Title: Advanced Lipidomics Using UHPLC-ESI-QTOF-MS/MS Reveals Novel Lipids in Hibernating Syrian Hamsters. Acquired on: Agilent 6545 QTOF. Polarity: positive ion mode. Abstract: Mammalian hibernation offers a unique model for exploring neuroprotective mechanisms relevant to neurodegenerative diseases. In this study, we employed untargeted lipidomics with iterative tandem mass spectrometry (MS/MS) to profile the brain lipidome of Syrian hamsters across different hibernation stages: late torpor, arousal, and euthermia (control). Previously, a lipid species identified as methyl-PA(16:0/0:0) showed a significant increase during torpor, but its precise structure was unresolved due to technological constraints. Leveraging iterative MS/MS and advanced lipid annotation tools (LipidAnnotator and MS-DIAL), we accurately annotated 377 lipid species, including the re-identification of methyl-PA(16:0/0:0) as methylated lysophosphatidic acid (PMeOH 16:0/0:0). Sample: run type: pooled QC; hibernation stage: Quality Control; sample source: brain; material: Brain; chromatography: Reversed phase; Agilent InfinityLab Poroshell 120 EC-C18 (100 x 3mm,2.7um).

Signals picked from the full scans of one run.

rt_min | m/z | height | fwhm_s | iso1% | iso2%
7.83 | 1616.066 | 1.1e3 | 7 | 86 | -
7.83 | 806.493 | 1.1e3 | 11 | - | -
7.83 | 1522.083 | 1.1e3 | 15 | 97 | 53
7.83 | 819.527 | 9.5e2 | 7 | 82 | -
7.85 | 797.580 | 2.4e3 | 10 | - | -
7.85 | 922.565 | 1.7e3 | 9 | 44 | -
7.85 | 768.552 | 1.5e3 | 9 | - | -
7.85 | 828.492 | 1.3e3 | 15 | 60 | -
7.85 | 876.492 | 1.1e3 | 13 | 64 | -
7.85 | 932.493 | 8.0e2 | 9 | - | -
7.86 | 727.584 | 4.2e3 | 18 | 45 | -
7.86 | 878.492 | 1.4e3 | 19 | 57 | -
7.86 | 1580.069 | 1.3e3 | 8 | 89 | 52
7.86 | 1022.449 | 1.3e3 | 8 | 54 | -
7.88 | 826.606 | 3.4e3 | 8 | 50 | 17
7.88 | 916.504 | 2.3e3 | 11 | 58 | -
7.88 | 717.578 | 1.3e3 | 8 | 55 | -
7.88 | 629.549 | 1.3e3 | 10 | 58 | -
7.88 | 942.493 | 9.5e2 | 14 | 66 | -
7.88 | 683.522 | 9.3e2 | 17 | - | -
7.90 | 522.597 | 5.9e3 | 20 | 40 | 9
7.90 | 605.454 | 1.8e3 | 31 | 39 | -
7.90 | 614.582 | 8.9e2 | 4 | - | -
7.90 | 506.391 | 8.7e2 | 102 | - | -
7.90 | 424.339 | 8.5e2 | 4 | - | -
7.91 | 165.055 | 9.2e2 | 100 | - | -
7.91 | 807.496 | 7.9e2 | 12 | - | -
7.95 | 582.556 | 1.8e3 | 8 | 49 | -
7.95 | 763.601 | 1.7e3 | 12 | 39 | -
7.95 | 794.587 | 8.4e2 | 6 | - | -
7.96 | 547.399 | 1.3e3 | 23 | - | -
7.96 | 1530.054 | 1.1e3 | 7 | 93 | -
7.96 | 1115.716 | 9.3e2 | 9 | - | -
7.96 | 926.508 | 8.6e2 | 12 | - | -
7.96 | 654.602 | 8.4e2 | 27 | - | -
7.98 | 912.570 | 2.3e3 | 10 | 51 | -
7.98 | 749.613 | 1.9e3 | 6 | 52 | -
7.98 | 806.061 | 1.5e3 | 8 | - | -
7.98 | 880.581 | 9.7e2 | 6 | - | -
7.98 | 1616.159 | 9.1e2 | 4 | 74 | -
7.98 | 973.437 | 8.0e2 | 10 | - | -
8.00 | 796.525 | 7.6e3 | 8 | 52 | -
8.00 | 858.600 | 6.4e3 | 10 | 57 | -
8.00 | 846.540 | 4.7e3 | 9 | 55 | 26
8.00 | 738.504 | 4.6e3 | 10 | 49 | -
8.00 | 862.554 | 4.2e3 | 11 | 47 | 18
8.00 | 865.529 | 3.3e3 | 10 | 67 | -
8.00 | 1548.097 | 2.4e3 | 7 | 90 | 51
8.00 | 1516.129 | 2.3e3 | 7 | 94 | 49
8.00 | 1566.143 | 2.1e3 | 8 | 107 | 57
8.00 | 915.544 | 1.8e3 | 9 | 55 | -
8.00 | 826.475 | 1.8e3 | 12 | 47 | -
8.00 | 689.512 | 1.7e3 | 10 | - | -
8.00 | 1542.047 | 1.6e3 | 6 | 89 | 45
8.00 | 938.563 | 1.5e3 | 10 | 60 | -
8.00 | 1520.065 | 1.2e3 | 5 | 108 | -
8.00 | 824.479 | 1.1e3 | 10 | 58 | -
8.00 | 599.503 | 1.0e3 | 9 | - | -
8.00 | 1570.080 | 9.9e2 | 5 | 100 | -
8.00 | 1592.062 | 8.8e2 | 6 | 98 | -
8.00 | 1552.047 | 7.9e2 | 7 | 74 | -
8.01 | 577.519 | 7.9e3 | 9 | 39 | 9
8.01 | 1480.035 | 4.2e3 | 7 | 94 | 46
8.01 | 1498.083 | 3.9e3 | 7 | 106 | 43
8.01 | 711.493 | 3.6e3 | 10 | - | -
8.01 | 888.547 | 3.2e3 | 9 | 43 | -
8.01 | 916.652 | 2.6e3 | 8 | - | -
8.01 | 1502.018 | 2.2e3 | 6 | 76 | 42
8.01 | 778.477 | 2.0e3 | 8 | 46 | -
8.01 | 760.487 | 1.8e3 | 13 | - | -
8.01 | 822.540 | 1.5e3 | 5 | - | -
8.01 | 733.475 | 1.3e3 | 11 | 69 | -
8.01 | 1524.000 | 1.2e3 | 7 | 88 | -
8.01 | 1545.982 | 1.1e3 | 6 | 114 | -
8.01 | 766.578 | 8.5e2 | 10 | - | -
8.01 | 1456.034 | 8.4e2 | 4 | - | -
8.01 | 968.499 | 8.3e2 | 12 | 62 | -
8.01 | 800.463 | 8.2e2 | 8 | - | -
8.03 | 734.612 | 1.5e3 | 9 | - | -
8.03 | 972.434 | 1.5e3 | 12 | - | -
8.03 | 882.478 | 1.1e3 | 6 | 53 | -
8.03 | 869.464 | 9.9e2 | 8 | - | -
8.03 | 853.626 | 9.4e2 | 12 | - | -
8.03 | 163.968 | 7.7e2 | 73 | - | -
8.05 | 805.618 | 4.3e3 | 12 | 51 | 17
8.05 | 739.572 | 3.9e3 | 8 | - | -
8.05 | 724.569 | 3.9e3 | 8 | 45 | -
8.05 | 761.642 | 2.3e3 | 9 | - | -
8.05 | 867.494 | 1.8e3 | 9 | - | -
8.05 | 892.485 | 1.1e3 | 10 | - | -
8.05 | 643.530 | 8.8e2 | 16 | - | -
8.06 | 702.587 | 2.0e3 | 8 | 58 | -
8.06 | 435.266 | 8.8e2 | 104 | - | -
8.08 | 852.621 | 1.7e3 | 11 | - | -
8.08 | 781.632 | 1.2e3 | 7 | - | -
8.10 | 756.634 | 5.5e3 | 8 | 48 | -
8.10 | 738.624 | 1.6e3 | 7 | 49 | -
8.10 | 880.555 | 1.6e3 | 6 | - | -
8.10 | 701.581 | 8.8e2 | 22 | - | -
8.11 | 876.622 | 2.3e3 | 9 | 59 | -
